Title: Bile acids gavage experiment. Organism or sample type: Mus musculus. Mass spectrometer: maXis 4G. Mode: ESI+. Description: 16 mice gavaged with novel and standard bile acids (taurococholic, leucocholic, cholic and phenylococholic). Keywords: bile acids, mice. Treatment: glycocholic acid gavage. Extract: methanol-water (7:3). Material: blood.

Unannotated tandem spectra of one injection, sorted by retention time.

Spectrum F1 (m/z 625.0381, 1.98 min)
Mass|norm. int.
123.991|1
270.983|1
331.951|3
351.956|1
393.966|6
413.975|3
414.972|1
415.967|3
455.989|3
457.981|1
475.998|3
477.988|5
540.001|10
541.004|3
558.013|3
622.027|100
623.034|30

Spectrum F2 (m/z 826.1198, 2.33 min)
Mass|norm. int.
130.067|9
143.071|6
188.070|60
195.067|5
205.097|39
249.057|7
316.913|6
320.126|6
414.124|6
622.028|100
623.021|23

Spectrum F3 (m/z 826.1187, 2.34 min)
Mass|norm. int.
188.070|51
189.068|8
205.097|17
227.078|6
519.063|5
622.028|100
623.024|9

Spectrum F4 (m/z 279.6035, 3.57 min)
Mass|norm. int.
99.015|11
126.025|51
127.029|9
136.062|7
139.036|8
140.041|12
157.075|12
167.920|7
184.065|10
184.092|13
185.095|100
186.112|9
187.095|8
198.061|8
199.091|19
200.096|13
212.092|9
213.101|16
214.105|8
214.127|7
227.086|29
228.081|17
229.092|10
239.118|9
240.114|7
241.096|8
242.104|22
243.072|7
243.104|9
243.124|11
252.089|9
255.079|12
255.109|7
269.093|20
270.099|12
273.084|10

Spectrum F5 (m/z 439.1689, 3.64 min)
Mass|norm. int.
112.039|4
113.964|6
120.081|7
139.088|6
140.069|4
150.051|4
169.082|12
173.063|4
197.092|4
211.146|4
214.110|4
227.107|4
278.979|5
337.184|5
403.181|10
439.167|100

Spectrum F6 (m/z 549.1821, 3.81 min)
Mass|norm. int.
110.075|5
123.050|5
129.095|8
136.078|11
185.097|7
206.145|6
215.117|5
215.142|5
227.076|9
228.074|6
279.090|7
285.130|6
315.222|7
318.967|6
327.136|6
331.182|7
340.101|5
384.131|6
439.448|8
444.146|5
477.219|7
503.073|6
513.206|23
515.228|6
545.096|5
549.180|100

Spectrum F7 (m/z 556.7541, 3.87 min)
Mass|norm. int.
86.099|9
104.111|5
110.075|6
120.083|10
121.086|6
136.077|11
155.158|5
177.124|5
192.099|5
205.120|8
207.123|6
232.061|4
235.120|21
237.122|100
238.127|14
265.116|29
300.135|5
313.120|5
322.653|4
330.054|6
335.236|4
361.188|5
379.729|4
382.205|5
400.154|17
411.247|7
429.259|10
471.222|6
497.212|11
499.232|5
500.232|5
518.252|7
519.248|5
531.166|5
536.251|7
554.265|7

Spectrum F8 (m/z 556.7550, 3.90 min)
Mass|norm. int.
101.072|10
106.054|13
110.052|5
110.074|8
120.082|6
136.076|15
137.079|8
143.122|5
148.003|10
151.003|5
193.099|6
205.113|7
207.124|6
215.102|8
235.119|9
237.083|5
237.121|100
238.119|14
257.140|6
265.118|41
266.125|7
285.133|7
382.193|5
390.882|5
400.158|10
411.106|5
411.253|5
430.267|7
449.235|5
497.216|14
498.218|5
500.246|6
519.253|9
536.266|5
539.266|5
554.268|15

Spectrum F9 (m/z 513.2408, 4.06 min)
Mass|norm. int.
110.073|6
110.102|6
136.076|9
157.101|5
159.084|8
161.126|6
185.101|5
186.107|7
187.150|5
189.014|5
193.085|6
211.139|6
217.143|6
219.011|7
227.102|6
233.079|10
235.111|15
237.123|100
238.125|10
245.121|5
259.183|5
265.115|24
279.143|7
285.131|9
319.232|6
335.236|12
337.256|6
367.227|5
382.183|11
461.250|7
462.263|33
478.254|8
478.549|5
479.263|6
497.214|8
498.220|6

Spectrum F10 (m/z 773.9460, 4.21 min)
Mass|norm. int.
126.024|4
337.251|3
338.252|1
355.263|4
356.272|1
462.264|29
463.267|9
464.266|2
480.276|100
481.280|26
482.278|9
483.285|2
498.285|18
499.291|8
500.285|1
516.297|21
517.304|7
518.298|2

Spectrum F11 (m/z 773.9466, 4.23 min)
Mass|norm. int.
126.024|1
337.248|2
355.264|3
462.266|21
463.268|6
464.271|1
480.275|100
481.280|24
482.279|10
483.275|2
498.286|13
499.288|3
516.297|17
517.300|6
518.296|2

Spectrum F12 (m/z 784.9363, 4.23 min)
Mass|norm. int.
126.025|3
337.260|2
355.259|2
356.264|2
373.283|1
462.268|15
463.277|3
464.273|3
478.256|1
480.277|100
481.279|35
482.282|8
483.277|2
484.241|1
484.287|1
496.267|1
498.288|13
499.290|6
500.291|1
501.306|1
502.260|3
516.296|26
517.303|6
518.296|1
519.293|2
520.267|2
533.322|6
535.307|1
538.213|2
538.281|42
539.283|11
540.281|5

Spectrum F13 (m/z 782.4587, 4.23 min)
Mass|norm. int.
126.022|3
337.249|2
355.260|2
462.267|12
463.265|4
464.260|2
480.138|1
480.274|100
481.277|25
482.274|9
483.271|2
496.268|2
498.285|14
499.290|5
500.282|1
502.254|1
514.287|1
516.297|22
517.298|6
518.308|2
520.272|1
533.319|3
538.277|27
539.286|7
540.280|3

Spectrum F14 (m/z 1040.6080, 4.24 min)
Mass|norm. int.
462.269|6
464.271|2
478.254|2
480.196|2
480.276|100
481.276|34
482.277|12
483.284|6
496.271|2
498.286|16
499.284|5
508.227|2
516.295|57
517.299|19
518.301|6
519.303|2
525.280|2
532.314|2
533.326|16
534.319|6
536.273|2
538.279|24
539.289|5
540.279|5
1027.571|2
1029.555|3
1031.427|2
1031.591|55
1032.512|4
1032.596|41
1033.484|2
1033.597|17
1034.469|2
1034.594|7
1035.613|3
1036.576|2

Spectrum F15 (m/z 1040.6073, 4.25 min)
Mass|norm. int.
86.100|1
462.267|5
464.265|2
480.276|100
481.279|26
482.278|9
483.272|4
494.249|1
498.285|14
499.293|3
500.299|2
516.297|46
517.300|16
518.299|5
519.298|2
532.289|3
533.265|1
533.324|8
534.326|2
538.278|28
539.283|9
540.278|2
1013.576|2
1031.590|54
1032.592|29
1033.517|1
1033.599|12
1034.594|6
1035.593|2

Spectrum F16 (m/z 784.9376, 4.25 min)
Mass|norm. int.
126.023|3
337.252|3
355.260|2
462.265|18
463.269|4
464.269|1
480.275|100
481.279|33
482.280|7
483.278|3
498.286|17
499.291|5
500.290|3
502.261|1
516.294|15
517.298|4
518.286|1
518.314|1
520.267|3
533.324|6
534.328|2
538.279|30
539.282|11
540.283|3

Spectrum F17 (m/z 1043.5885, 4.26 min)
Mass|norm. int.
337.250|1
462.263|6
463.274|2
465.259|1
480.275|100
481.280|20
482.283|11
483.275|2
484.274|2
496.273|1
498.286|30
499.249|1
499.292|6
500.293|4
501.290|1
514.276|2
516.227|1
516.299|40
517.298|12
518.300|6
519.297|2
532.300|4
533.318|16
534.328|6
535.331|3
538.278|23
539.280|14
540.277|2
1013.565|1
1031.493|3
1031.589|67
1032.590|45
1033.600|20
1034.591|8
1035.602|1
1035.667|1

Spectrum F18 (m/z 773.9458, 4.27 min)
Mass|norm. int.
126.023|4
337.251|3
355.260|3
462.265|20
463.268|6
464.264|2
480.276|100
481.280|29
482.279|8
483.277|2
498.286|22
499.290|6
500.288|2
516.296|9
517.300|3
518.299|1

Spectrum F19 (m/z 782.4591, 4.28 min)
Mass|norm. int.
126.022|2
337.253|1
355.260|2
462.264|13
463.268|5
464.268|2
480.276|100
481.279|27
482.273|6
483.279|2
498.286|30
499.288|10
500.283|2
516.296|24
517.302|7
518.297|3
532.299|1
533.327|8
534.322|1
538.279|22
539.283|8
540.279|1

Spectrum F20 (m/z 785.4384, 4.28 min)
Mass|norm. int.
126.020|2
337.249|2
355.259|2
373.269|1
462.263|18
463.269|5
464.267|3
480.275|100
481.279|35
482.279|10
483.274|4
498.285|29
499.228|1
499.291|11
500.289|4
502.250|1
516.297|20
517.298|7
518.299|3
520.267|3
533.324|4
534.330|2
535.319|1
538.279|33
539.281|10
540.276|4

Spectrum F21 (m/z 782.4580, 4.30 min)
Mass|norm. int.
126.023|3
337.255|2
355.259|1
462.264|18
463.268|6
478.257|1
480.206|2
480.276|100
481.278|29
482.281|7
483.272|2
496.276|2
498.285|28
499.290|8
500.282|2
514.282|3
516.296|21
517.300|8
518.299|2
520.268|1
533.327|7
534.320|3
536.255|1
538.277|21
539.288|7
540.277|1

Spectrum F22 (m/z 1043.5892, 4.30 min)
Mass|norm. int.
462.269|15
464.268|2
480.277|96
481.278|37
482.283|8
483.280|4
496.271|4
498.285|36
499.293|7
500.299|3
514.280|5
515.279|3
516.295|48
517.304|14
518.290|5
520.289|2
531.304|2
532.290|5
533.328|10
534.326|7
535.332|2
536.288|2
537.262|2
538.280|40
539.216|2
539.279|11
540.275|5
1029.571|4
1030.546|2
1030.586|2
1031.592|100
1032.594|63
1033.599|30
1034.594|13
1035.574|3
1036.574|2

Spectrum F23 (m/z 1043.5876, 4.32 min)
Mass|norm. int.
462.263|15
463.277|4
480.276|100
480.373|3
481.278|45
482.282|13
483.288|3
496.265|8
498.283|40
499.290|9
500.289|4
514.282|15
515.286|4
516.169|3
516.253|6
516.298|75
517.302|28
518.295|7
531.301|7
532.288|4
533.325|14
534.328|3
536.260|8
537.272|2
538.278|39
539.281|12
540.289|3
1027.544|2
1029.577|5
1030.565|3
1031.589|96
1032.595|64
1033.589|27
1034.594|10
1035.589|3
1036.633|3

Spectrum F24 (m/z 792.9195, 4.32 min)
Mass|norm. int.
97.056|2
126.025|6
213.167|3
241.149|3
337.246|4
355.256|6
374.278|3
462.264|32
463.214|3
463.269|11
464.279|3
465.276|2
480.275|100
481.191|2
481.233|3
481.277|33
482.281|9
496.262|4
498.289|25
499.287|5
500.287|7
514.277|5
516.240|5
516.300|23
517.302|5
518.287|3
531.312|2
533.324|6
534.342|2
535.330|2
536.263|5
538.275|52
539.279|12
540.272|10

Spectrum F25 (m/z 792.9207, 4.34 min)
Mass|norm. int.
164.085|3
208.065|2
215.097|3
337.250|7
343.074|2
355.266|8
462.258|17
463.270|7
479.272|3
480.274|100
481.278|24
482.122|2
482.274|12
483.275|5
496.270|9
497.281|3
498.287|22
499.292|7
502.252|5
514.292|5
515.289|2
516.293|19
517.297|7
519.216|3
533.323|11
534.320|5
535.329|3
536.244|4
536.280|4
537.251|3
538.280|38
539.282|21
540.274|9
554.257|3
607.314|2

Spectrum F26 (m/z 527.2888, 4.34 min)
Mass|norm. int.
126.022|55
127.020|9
128.021|7
129.009|6
148.005|30
159.115|7
167.048|13
208.062|12
223.146|9
235.033|6
241.162|10
277.198|6
309.251|7
314.149|8
335.231|8
337.249|43
338.249|9
355.261|43
450.265|14
460.265|8
462.261|66
463.223|6
463.268|29
464.271|10
478.257|26
479.263|8
480.275|100
481.230|8
481.278|31
482.280|7
484.242|6
496.271|29
502.250|11
514.285|8
520.268|31
521.278|9

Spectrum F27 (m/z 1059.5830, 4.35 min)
Mass|norm. int.
126.021|8
216.100|5
279.140|5
355.259|11
462.274|19
480.276|100
481.274|32
482.291|9
483.284|6
496.278|8
498.282|31
499.290|10
500.294|6
514.276|14
515.289|10
516.301|45
517.299|15
520.271|6
532.292|8
533.321|15
535.330|8
538.280|45
539.282|25
540.288|25
542.326|5
1029.572|6
1031.590|42
1032.595|28
1033.612|11
1034.611|7
1051.546|6
1053.068|6
1053.575|19
1054.589|12
1055.584|15
1056.566|9

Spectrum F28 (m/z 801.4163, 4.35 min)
Mass|norm. int.
86.095|2
126.024|6
185.121|2
188.148|2
229.121|3
260.105|3
337.243|4
355.265|4
356.269|5
357.275|2
422.217|2
462.267|33
463.273|5
464.260|3
478.241|2
480.275|100
481.276|30
482.278|8
496.268|9
498.225|2
498.285|15
499.287|2
500.295|6
510.167|2
514.275|4
516.294|9
517.194|3
517.298|4
520.265|5
531.307|3
532.286|2
533.325|3
536.271|5
538.279|19
539.278|10
793.911|2

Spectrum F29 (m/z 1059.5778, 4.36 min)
Mass|norm. int.
355.256|7
462.270|13
463.240|5
478.259|8
480.278|100
481.281|31
482.269|6
496.265|12
498.290|28
499.284|6
500.297|6
514.279|17
515.306|5
516.298|29
517.299|10
531.303|6
533.317|22
534.320|8
536.263|10
538.279|30
539.285|10
540.278|8
540.306|10
541.303|5
1030.635|5
1031.585|33
1032.596|28
1032.663|4
1033.581|12
1034.615|6
1051.569|6
1052.567|5
1053.580|16
1054.584|9
1055.573|10
1056.588|5

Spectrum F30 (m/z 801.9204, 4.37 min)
Mass|norm. int.
84.083|3
104.056|5
126.024|10
128.022|4
243.081|3
260.108|6
265.109|3
300.146|4
319.248|3
337.248|12
355.270|11
450.256|4
462.266|40
463.274|6
478.256|5
480.278|100
481.202|3
481.236|5
481.282|35
482.272|16
496.269|9
497.267|5
497.300|4
498.293|21
499.301|11
514.282|6
515.305|5
516.292|12
517.294|4
518.298|6
533.319|8
536.267|9
538.283|30
539.288|6
554.262|9
560.252|3

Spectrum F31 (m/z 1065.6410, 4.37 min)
Mass|norm. int.
337.256|5
462.260|15
480.275|100
481.280|31
482.270|9
483.269|5
496.276|6
498.278|19
499.295|8
500.295|5
514.285|10
515.289|7
516.297|34
517.298|11
520.270|5
531.309|8
532.307|9
533.329|34
534.324|7
536.271|11
538.277|47
539.276|14
554.251|5
1015.492|6
1029.587|10
1030.585|7
1031.575|42
1032.582|36
1033.486|5
1033.585|10
1035.620|5
1049.546|8
1051.555|10
1052.544|6
1053.566|15
1054.583|6

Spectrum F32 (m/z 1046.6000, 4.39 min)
Mass|norm. int.
462.266|12
478.257|4
480.278|86
481.277|12
482.287|7
483.280|4
496.271|21
497.273|6
498.288|32
498.332|5
499.292|13
500.288|6
514.277|16
515.291|6
516.295|59
517.300|11
518.273|4
518.306|5
531.307|20
532.292|14
533.325|34
534.325|5
535.333|4
536.264|32
537.278|6
538.284|28
539.289|12
540.290|7
1013.585|5
1029.574|22
1030.572|8
1031.589|100
1032.523|7
1032.592|54
1033.592|25
1034.602|4

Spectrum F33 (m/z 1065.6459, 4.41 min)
Mass|norm. int.
337.251|8
375.180|6
462.268|21
480.207|6
480.277|100
481.274|20
482.301|15
496.280|14
497.278|7
498.288|26
499.288|15
502.313|7
514.273|7
516.293|30
517.309|10
520.270|8
531.300|8
533.290|7
533.328|39
534.328|11
536.271|11
538.279|57
539.281|26
549.311|8
997.500|7
1015.565|9
1031.592|63
1032.489|6
1032.603|52
1033.590|16
1034.511|6
1034.569|7
1051.541|9
1053.565|24
1054.564|9
1055.592|6

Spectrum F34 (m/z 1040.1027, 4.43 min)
Mass|norm. int.
126.022|4
462.270|17
463.264|4
478.246|4
480.280|100
481.281|18
482.278|9
484.256|4
496.277|31
497.266|19
498.284|34
499.284|6
514.284|17
516.297|36
517.301|12
518.257|4
519.284|4
520.243|5
531.300|7
532.312|8
533.314|12
536.256|5
538.278|54
539.282|11
1011.560|8
1029.579|6
1030.584|6
1030.630|5
1031.470|4
1031.590|86
1032.594|40
1033.515|7
1033.596|32
1034.564|6
1034.616|7
1035.582|5

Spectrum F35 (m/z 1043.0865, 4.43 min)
Mass|norm. int.
336.241|5
349.196|5
462.268|13
480.277|100
481.279|29
482.288|7
496.270|48
497.245|5
497.280|8
498.286|33
499.286|16
501.282|7
514.281|10
516.297|44
517.309|20
518.265|8
530.273|6
531.314|10
533.328|26
536.265|17
537.262|5
538.279|45
539.284|11
540.286|10
1011.565|14
1012.562|8
1013.596|5
1013.645|8
1028.568|6
1029.605|11
1030.583|7
1031.592|90
1032.584|33
1033.616|17
1034.584|13
1035.547|5

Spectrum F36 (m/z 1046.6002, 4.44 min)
Mass|norm. int.
126.024|4
355.258|3
462.265|16
463.268|9
478.267|8
480.194|3
480.276|100
481.279|26
482.276|13
483.260|3
496.272|44
497.271|11
498.286|37
499.288|11
500.277|3
502.257|3
514.288|13
515.284|4
516.298|35
517.305|8
518.263|3
520.265|3
531.307|4
533.323|5
534.329|3
536.264|6
537.285|3
538.279|35
539.280|9
540.284|4
1011.569|4
1012.546|3
1031.593|10
1032.606|8
1033.605|5
1034.591|3

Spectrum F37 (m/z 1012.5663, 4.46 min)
Mass|norm. int.
86.098|2
126.023|9
148.127|2
288.137|2
335.236|3
337.253|2
339.205|2
355.265|5
366.185|2
450.260|3
460.247|8
462.266|11
463.264|3
464.274|11
465.276|2
478.259|18
479.262|3
480.213|4
480.274|47
481.277|15
482.281|5
494.798|2
496.221|8
496.271|100
497.223|2
497.274|29
498.278|21
499.283|7
500.280|2
514.284|5
516.295|2
517.307|2
538.284|2
886.544|4
887.529|2
1012.567|2

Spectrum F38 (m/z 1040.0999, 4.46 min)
Mass|norm. int.
462.263|7
480.277|80
481.278|42
496.216|6
496.271|100
497.231|5
497.273|28
498.282|39
499.290|13
500.304|6
514.283|11
515.283|8
516.302|19
517.299|16
518.259|15
519.253|11
520.266|5
522.263|6
534.331|11
536.255|9
538.285|22
539.277|14
540.283|11
991.554|8
1011.560|17
1012.553|11
1013.557|10
1029.564|8
1030.558|6
1031.590|45
1032.611|31
1033.553|10
1033.605|17
1034.627|5
1036.599|7
1037.585|7

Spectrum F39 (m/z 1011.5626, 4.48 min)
Mass|norm. int.
86.100|4
126.022|12
129.101|3
153.128|3
186.085|3
189.126|3
245.069|3
260.106|5
337.260|8
338.255|5
460.253|12
462.268|38
463.259|7
464.283|78
465.279|12
478.258|19
479.275|6
480.277|98
481.282|16
482.292|10
483.284|5
494.315|3
496.131|3
496.270|100
497.274|19
498.285|44
499.296|7
500.301|8
502.312|3
514.164|3
514.288|7
516.289|5
539.285|4
540.266|3
886.561|7
887.554|3

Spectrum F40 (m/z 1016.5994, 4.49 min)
Mass|norm. int.
126.020|8
215.179|2
316.153|2
319.239|2
337.251|6
355.261|4
462.266|24
463.266|9
464.219|3
464.280|76
465.286|26
466.282|9
468.271|2
478.267|7
479.260|5
480.189|2
480.278|100
481.280|34
482.291|28
483.292|7
484.294|3
496.271|28
497.272|8
498.288|32
499.285|11
500.299|5
514.276|3
515.278|2
516.297|8
517.304|2
522.272|2
995.565|2
997.550|2
998.586|2
1013.577|2
1016.599|4
